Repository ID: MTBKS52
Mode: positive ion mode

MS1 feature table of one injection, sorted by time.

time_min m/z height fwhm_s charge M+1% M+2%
17.23 568.577 3.0e1 5 - - -
17.23 103.961 2.9e1 10 - - -
17.23 660.641 2.5e1 5 - - -
17.23 690.694 1.4e1 5 - - -
17.23 112.015 8.1e0 8 - - -
17.23 524.525 2.4e1 6 - - -
17.23 355.292 2.3e1 5 - - -
17.23 579.578 1.2e1 4 - - -
17.23 687.638 1.0e1 3 - - -
17.23 730.709 9.1e0 5 - - -
17.24 580.578 3.6e1 3 - - -
17.24 576.556 3.4e1 17 - - -
17.24 550.532 2.9e1 13 - - -
17.24 536.533 2.1e1 5 - - -
17.24 637.641 1.5e1 11 - - -
17.25 648.644 3.5e1 11 - - -
17.25 542.551 1.0e1 3 - - -
17.26 551.528 1.8e1 4 - - -
17.26 623.658 1.5e1 4 - - -
17.27 355.283 2.4e1 3 - - -
17.27 610.635 2.1e1 5 - - -
17.27 621.434 1.7e1 5 - - -
17.27 488.366 1.0e1 6 - - -
17.27 589.564 9.1e0 3 - - -
17.27 529.452 7.1e0 3 - - -
17.27 197.980 6.1e0 3 - - -
17.28 610.622 3.5e1 8 - - -
17.28 620.610 3.4e1 3 - - -
17.28 512.528 2.0e1 4 - - -
17.28 362.930 1.1e1 8 - - -
17.28 618.600 3.5e1 8 - - -
17.28 265.970 2.8e1 6 - - -
17.28 548.526 2.0e1 5 - - -
17.28 652.687 2.0e1 5 - - -
17.28 658.628 1.6e1 4 - - -
17.28 570.472 1.5e1 5 - - -
17.29 554.571 3.0e1 10 - - -
17.29 621.609 2.3e1 5 - - -
17.29 597.621 1.6e1 6 - - -
17.29 400.305 1.2e1 4 - - -
17.29 430.923 9.1e0 4 - - -
17.29 728.705 6.1e0 5 - - -
17.30 564.550 3.5e1 6 - - -
17.30 582.604 3.2e1 4 - - -
17.30 537.530 1.5e1 4 - - -
17.30 304.983 1.2e1 4 - - -
17.30 598.640 1.1e1 6 - - -
17.31 217.111 3.2e1 7 - - -
17.31 506.476 1.6e1 3 - - -
17.31 698.628 5.1e0 5 - - -
17.32 536.526 2.4e1 5 - - -
17.32 522.508 2.2e1 9 - - -
17.33 661.643 1.1e1 5 - - -
17.33 257.137 9.1e0 3 - - -
17.33 599.529 6.4e0 3 - - -
17.34 676.671 1.6e1 4 - - -
17.34 563.564 1.0e1 5 - - -
17.34 103.958 2.2e1 4 - - -
17.34 531.375 1.4e1 6 - - -
17.35 582.590 3.4e1 4 - - -
17.35 616.583 2.7e1 5 - - -
17.35 526.537 2.6e1 5 - - -
17.35 548.519 1.7e1 3 - - -
17.35 111.023 1.4e1 6 - - -
17.35 124.092 1.3e1 8 - - -
17.35 716.711 1.1e1 3 - - -
17.35 112.116 1.1e1 5 - - -
17.35 664.468 5.5e0 3 - - -
17.36 566.571 3.3e1 9 - - -
17.36 578.579 3.1e1 5 - - -
17.36 265.966 2.7e1 3 - - -
17.36 614.552 1.7e1 5 - - -
17.37 620.616 3.0e1 4 - - -
17.37 339.357 2.8e1 4 - - -
17.37 524.508 1.7e1 5 - - -
17.37 678.693 1.5e1 5 - - -
17.37 675.659 1.2e1 4 - - -
17.37 597.641 9.1e0 5 - - -
17.38 622.633 3.3e1 5 - - -
17.38 590.560 2.2e1 4 - - -
17.38 215.131 1.7e1 5 - - -
17.38 659.628 1.0e1 3 - - -
17.38 724.687 9.1e0 5 - - -
17.38 171.154 8.1e0 6 - - -
17.39 672.628 2.4e1 6 - - -
17.39 399.319 2.3e1 4 - - -
17.39 607.599 2.2e1 4 - - -
17.39 651.650 1.0e1 6 - - -
17.39 561.498 1.0e1 5 - - -
17.39 646.636 3.0e1 10 - - -
17.39 355.285 2.0e1 8 - - -
17.39 129.990 1.9e1 3 - - -
17.39 498.494 1.4e1 3 - - -
17.39 352.806 6.1e0 3 - - -
17.40 578.569 3.4e1 14 - - -
17.40 158.965 1.9e1 9 - - -
17.40 494.468 1.0e1 4 - - -
17.40 430.923 9.4e0 5 - - -
17.41 103.962 2.0e1 4 - - -
17.41 124.089 1.2e1 6 - - -
